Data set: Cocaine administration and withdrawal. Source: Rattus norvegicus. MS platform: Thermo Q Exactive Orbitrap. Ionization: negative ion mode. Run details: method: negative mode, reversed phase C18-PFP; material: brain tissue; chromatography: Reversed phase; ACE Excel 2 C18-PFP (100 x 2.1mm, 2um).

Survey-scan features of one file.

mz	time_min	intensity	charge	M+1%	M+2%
371.1	4.95	7.8e3	-	-	-
488.0	4.95	7.4e3	-	-	-
339.3	4.96	1.7e4	-	-	-
319.3	4.96	1.6e4	-	-	-
207.0	4.96	1.1e4	-	-	-
399.3	4.97	1.2e4	-	-	-
344.2	4.97	1.0e4	-	-	-
583.4	4.97	6.6e3	-	-	-
203.2	4.97	6.1e3	-	-	-
449.1	4.98	3.3e4	1	30	21
400.5	4.98	1.8e4	-	-	-
380.1	4.98	1.2e4	-	-	-
998.3	4.98	1.0e4	-	-	-
382.2	4.98	1.0e4	-	-	-
990.4	4.98	8.7e3	-	-	-
272.7	4.98	8.5e3	-	-	-
322.3	4.98	7.6e3	-	-	-
878.1	4.98	6.1e3	-	-	-
389.3	4.98	5.6e3	-	-	-
497.3	4.99	3.6e4	1	46	21
475.2	4.99	1.8e4	-	-	-
250.9	4.99	1.4e4	-	-	-
602.5	4.99	1.3e4	-	-	-
536.4	4.99	1.2e4	-	-	-
359.2	4.99	1.2e4	-	-	-
277.2	4.99	1.1e4	-	-	-
625.2	4.99	6.6e3	1	47	-
195.2	5.00	2.8e4	-	-	-
464.4	5.00	2.6e4	1	43	-
248.2	5.00	2.1e4	1	27	-
519.2	5.00	2.0e4	1	42	26
486.3	5.00	1.2e4	-	-	-
325.3	5.00	1.2e4	-	-	-
891.5	5.00	8.5e3	-	-	-
974.2	5.00	5.7e3	-	-	-
843.8	5.00	5.4e3	-	-	-
901.4	5.00	5.3e3	-	-	-
343.3	5.00	1.7e4	-	-	-
433.4	5.00	1.1e4	-	-	-
645.4	5.00	8.1e3	1	50	-
